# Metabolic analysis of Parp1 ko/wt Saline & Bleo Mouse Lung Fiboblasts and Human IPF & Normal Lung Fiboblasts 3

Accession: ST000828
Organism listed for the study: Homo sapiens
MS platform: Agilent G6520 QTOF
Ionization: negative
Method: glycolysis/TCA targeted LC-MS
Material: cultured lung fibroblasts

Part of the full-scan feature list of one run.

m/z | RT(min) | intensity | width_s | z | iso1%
380.986 | 8.12 | 5.4e2 | 7 | - | -
195.812 | 8.12 | 5.4e2 | 7 | - | -
115.040 | 8.14 | 5.0e2 | 19 | - | -
271.085 | 8.15 | 8.7e2 | 16 | - | -
225.080 | 8.15 | 8.3e2 | 32 | - | -
725.518 | 8.15 | 5.2e2 | 23 | - | -
118.971 | 8.19 | 6.0e2 | 10 | - | -
322.963 | 8.19 | 4.9e2 | 12 | - | -
757.977 | 8.20 | 6.4e2 | 46 | - | -
177.035 | 8.22 | 7.5e2 | 12 | - | -
347.090 | 8.22 | 7.2e2 | 7 | - | -
116.073 | 8.22 | 5.1e2 | 58 | - | -
311.169 | 8.24 | 7.4e2 | 36 | - | -
293.179 | 8.24 | 5.0e2 | 9 | - | -
1007.991 | 8.25 | 1.1e3 | 9 | - | -
325.017 | 8.25 | 7.3e2 | 31 | - | -
211.066 | 8.25 | 5.5e2 | 21 | - | -
187.094 | 8.25 | 4.9e2 | 11 | - | -
299.004 | 8.27 | 9.9e2 | 13 | - | -
269.244 | 8.29 | 7.8e2 | 8 | - | -
233.154 | 8.29 | 5.7e2 | 11 | - | -
158.081 | 8.29 | 5.1e2 | 21 | - | -
150.933 | 8.30 | 7.9e2 | 33 | - | -
138.018 | 8.30 | 7.2e2 | 4 | - | -
262.063 | 8.30 | 6.3e2 | 8 | - | -
151.051 | 8.32 | 6.9e2 | 28 | - | -
113.021 | 8.32 | 6.1e2 | 40 | - | -
469.944 | 8.32 | 5.4e2 | 10 | - | -
999.014 | 8.33 | 1.0e3 | 29 | - | -
347.087 | 8.33 | 6.8e2 | 9 | - | -
286.101 | 8.33 | 6.3e2 | 23 | - | -
251.039 | 8.33 | 5.0e2 | 14 | - | -
298.999 | 8.35 | 8.8e2 | 9 | - | -
187.098 | 8.37 | 5.6e2 | 12 | - | -
249.975 | 8.37 | 5.5e2 | 26 | - | -
269.247 | 8.38 | 9.6e2 | 22 | - | -
194.905 | 8.38 | 9.4e2 | 5 | - | -
316.060 | 8.38 | 8.7e2 | 65 | - | -
417.073 | 8.40 | 9.0e2 | 43 | - | -
235.182 | 8.40 | 6.8e2 | 11 | - | -
305.249 | 8.40 | 6.7e2 | 10 | - | -
311.166 | 8.40 | 6.5e2 | 7 | - | -
276.047 | 8.40 | 6.0e2 | 21 | - | -
201.036 | 8.42 | 5.8e2 | 7 | - | -
181.005 | 8.43 | 6.2e2 | 19 | - | -
984.981 | 8.45 | 5.3e2 | 24 | - | -
387.017 | 8.47 | 6.5e2 | 25 | - | -
882.998 | 8.47 | 5.4e2 | 23 | - | -
92.927 | 8.48 | 6.6e2 | 12 | - | -
279.159 | 8.48 | 5.0e2 | 19 | - | -
828.987 | 8.50 | 1.1e3 | 6 | - | -
305.245 | 8.50 | 1.0e3 | 7 | - | -
1176.233 | 8.50 | 9.8e2 | 31 | - | -
262.059 | 8.50 | 8.7e2 | 37 | - | -
603.957 | 8.50 | 8.4e2 | 81 | - | -
1092.134 | 8.50 | 7.9e2 | 6 | - | -
481.961 | 8.50 | 7.6e2 | 32 | - | -
303.231 | 8.50 | 7.5e2 | 26 | - | -
195.031 | 8.50 | 6.9e2 | 18 | - | -
469.944 | 8.50 | 6.4e2 | 39 | - | -
909.996 | 8.50 | 5.3e2 | 17 | - | -
840.007 | 8.50 | 5.0e2 | 18 | - | -
960.996 | 8.50 | 5.0e2 | 6 | - | -
339.030 | 8.52 | 6.3e2 | 20 | - | -
1006.981 | 8.52 | 5.5e2 | 35 | - | -
909.059 | 8.52 | 5.4e2 | 17 | - | -
593.982 | 8.52 | 5.1e2 | 28 | - | -
199.171 | 8.53 | 4.9e2 | 9 | - | -
423.087 | 8.55 | 7.8e2 | 11 | - | -
152.932 | 8.55 | 6.1e2 | 42 | - | -
132.899 | 8.55 | 5.9e2 | 67 | - | -
387.015 | 8.55 | 5.2e2 | 11 | - | -
345.011 | 8.57 | 6.1e2 | 15 | - | -
113.022 | 8.57 | 5.6e2 | 7 | - | -
330.915 | 8.57 | 5.3e2 | 8 | - | -
707.998 | 8.57 | 5.0e2 | 6 | - | -
450.104 | 8.58 | 5.2e2 | 23 | - | -
298.999 | 8.60 | 9.5e2 | 8 | - | -
211.062 | 8.60 | 9.0e2 | 16 | - | -
417.067 | 8.60 | 7.4e2 | 8 | - | -
437.106 | 8.62 | 5.4e2 | 30 | - | -
347.086 | 8.63 | 6.5e2 | 14 | - | -
176.987 | 8.65 | 8.6e2 | 20 | - | -
150.936 | 8.65 | 7.3e2 | 32 | - | -
357.932 | 8.65 | 7.2e2 | 10 | - | -
709.938 | 8.65 | 6.0e2 | 30 | - | -
391.283 | 8.67 | 8.1e2 | 15 | - | -
969.000 | 8.67 | 6.4e2 | 38 | - | -
286.103 | 8.67 | 5.6e2 | 5 | - | -
271.151 | 8.67 | 5.5e2 | 6 | - | -
210.931 | 8.68 | 8.0e2 | 24 | - | -
427.255 | 8.68 | 6.0e2 | 11 | - | -
174.992 | 8.70 | 7.0e2 | 8 | - | -
1080.007 | 8.70 | 5.2e2 | 55 | - | -
276.050 | 8.72 | 8.3e2 | 17 | - | -
142.022 | 8.72 | 7.6e2 | 11 | - | -
218.003 | 8.72 | 5.5e2 | 12 | - | -
1032.000 | 8.72 | 5.3e2 | 21 | - | -
258.923 | 8.73 | 8.0e2 | 7 | - | -
317.097 | 8.73 | 5.0e2 | 17 | - | -
150.931 | 8.75 | 6.1e2 | 14 | - | -
727.543 | 8.77 | 4.9e2 | 8 | - | -
427.263 | 8.78 | 6.2e2 | 14 | - | -
181.004 | 8.78 | 6.1e2 | 18 | - | -
271.084 | 8.80 | 8.8e2 | 46 | - | -
195.032 | 8.80 | 6.4e2 | 25 | - | -
138.021 | 8.80 | 5.7e2 | 12 | - | -
187.096 | 8.80 | 5.5e2 | 23 | - | -
347.010 | 8.82 | 6.9e2 | 23 | - | -
387.021 | 8.82 | 6.6e2 | 11 | - | -
199.169 | 8.82 | 5.7e2 | 4 | - | -
232.924 | 8.82 | 5.4e2 | 16 | - | -
185.154 | 8.82 | 5.4e2 | 18 | - | -
346.094 | 8.82 | 5.3e2 | 10 | - | -
1078.111 | 8.82 | 4.9e2 | 9 | - | -
299.002 | 8.83 | 1.0e3 | 29 | - | -
183.004 | 8.83 | 8.1e2 | 47 | - | -
311.168 | 8.83 | 7.8e2 | 23 | - | -
1005.004 | 8.83 | 5.1e2 | 34 | - | -
174.988 | 8.85 | 8.2e2 | 19 | - | -
417.072 | 8.85 | 7.6e2 | 113 | - | -
435.082 | 8.87 | 1.1e3 | 53 | - | -
183.002 | 8.87 | 5.8e2 | 11 | - | -
330.917 | 8.88 | 6.7e2 | 15 | - | -
286.103 | 8.88 | 6.4e2 | 7 | - | -
201.036 | 8.90 | 4.9e2 | 11 | - | -
277.050 | 8.91 | 7.1e2 | 12 | - | -
158.123 | 8.91 | 5.8e2 | 16 | - | -
329.087 | 8.91 | 5.0e2 | 12 | - | -
388.132 | 8.95 | 7.0e2 | 44 | - | -
211.062 | 8.95 | 6.9e2 | 6 | - | -
693.970 | 8.96 | 8.7e2 | 55 | - | -
194.905 | 8.96 | 8.2e2 | 5 | - | -
423.089 | 8.96 | 7.3e2 | 18 | - | -
150.934 | 8.96 | 7.0e2 | 49 | - | -
171.099 | 9.00 | 9.0e2 | 12 | - | -
223.019 | 9.00 | 6.7e2 | 15 | - | -
999.017 | 9.00 | 6.2e2 | 16 | - | -
286.102 | 9.00 | 5.5e2 | 31 | - | -
380.988 | 9.00 | 5.0e2 | 24 | - | -
242.174 | 9.01 | 8.8e2 | 21 | - | -
1008.012 | 9.01 | 7.0e2 | 12 | - | -
211.065 | 9.01 | 6.9e2 | 19 | - | -
340.994 | 9.01 | 6.0e2 | 15 | - | -
195.030 | 9.03 | 7.1e2 | 6 | - | -
387.018 | 9.03 | 7.1e2 | 6 | - | -
154.948 | 9.05 | 9.5e2 | 11 | - | -
347.088 | 9.05 | 5.7e2 | 14 | - | -
177.040 | 9.06 | 8.8e2 | 21 | - | -
199.168 | 9.06 | 6.6e2 | 9 | - | -
194.055 | 9.06 | 5.4e2 | 11 | - | -
187.095 | 9.08 | 5.9e2 | 28 | - | -
225.080 | 9.10 | 7.3e2 | 18 | - | -
265.144 | 9.10 | 4.9e2 | 5 | - | -
293.177 | 9.11 | 4.9e2 | 21 | - | -
299.004 | 9.13 | 9.8e2 | 34 | - | -
223.017 | 9.13 | 6.3e2 | 8 | - | -
347.094 | 9.13 | 5.9e2 | 8 | - | -
329.092 | 9.13 | 5.4e2 | 14 | - | -
171.101 | 9.16 | 1.1e3 | 50 | - | -
271.082 | 9.16 | 8.1e2 | 32 | - | -
249.969 | 9.16 | 5.7e2 | 8 | - | -
138.019 | 9.16 | 5.6e2 | 8 | - | -
269.244 | 9.18 | 8.8e2 | 38 | - | -
228.158 | 9.18 | 8.4e2 | 8 | - | -
345.009 | 9.18 | 6.7e2 | 19 | - | -
242.214 | 9.18 | 6.0e2 | 6 | - | -
176.989 | 9.18 | 5.9e2 | 15 | - | -
339.025 | 9.20 | 8.1e2 | 11 | - | -
177.037 | 9.20 | 7.7e2 | 6 | - | -
423.092 | 9.23 | 7.5e2 | 17 | - | -
347.010 | 9.23 | 5.7e2 | 8 | - | -
962.994 | 9.23 | 4.9e2 | 7 | - | -
999.008 | 9.25 | 8.0e2 | 8 | - | -
316.065 | 9.26 | 8.0e2 | 9 | - | -
347.004 | 9.26 | 4.9e2 | 6 | - | -
269.249 | 9.28 | 7.1e2 | 9 | - | -
211.063 | 9.28 | 6.4e2 | 13 | - | -
387.018 | 9.28 | 5.1e2 | 15 | - | -
1034.982 | 9.30 | 6.1e2 | 13 | - | -
305.243 | 9.30 | 5.6e2 | 8 | - | -
725.525 | 9.30 | 5.2e2 | 9 | - | -
258.916 | 9.31 | 7.3e2 | 9 | - | -
593.974 | 9.31 | 5.7e2 | 9 | - | -
116.072 | 9.31 | 5.0e2 | 34 | - | -
181.004 | 9.31 | 5.0e2 | 13 | - | -
388.131 | 9.33 | 7.7e2 | 74 | - | -
271.087 | 9.33 | 7.4e2 | 26 | - | -
329.090 | 9.33 | 6.6e2 | 7 | - | -
194.907 | 9.35 | 1.1e3 | 24 | - | -
311.169 | 9.35 | 6.4e2 | 11 | - | -
158.081 | 9.35 | 6.3e2 | 22 | - | -
195.033 | 9.36 | 7.0e2 | 11 | - | -
262.057 | 9.36 | 6.0e2 | 4 | - | -
380.991 | 9.38 | 5.9e2 | 14 | - | -
423.085 | 9.40 | 8.0e2 | 5 | - | -
316.061 | 9.41 | 8.8e2 | 14 | - | -
210.932 | 9.41 | 8.7e2 | 24 | - | -
884.007 | 9.41 | 5.6e2 | 62 | - | -
271.157 | 9.41 | 4.9e2 | 14 | - | -
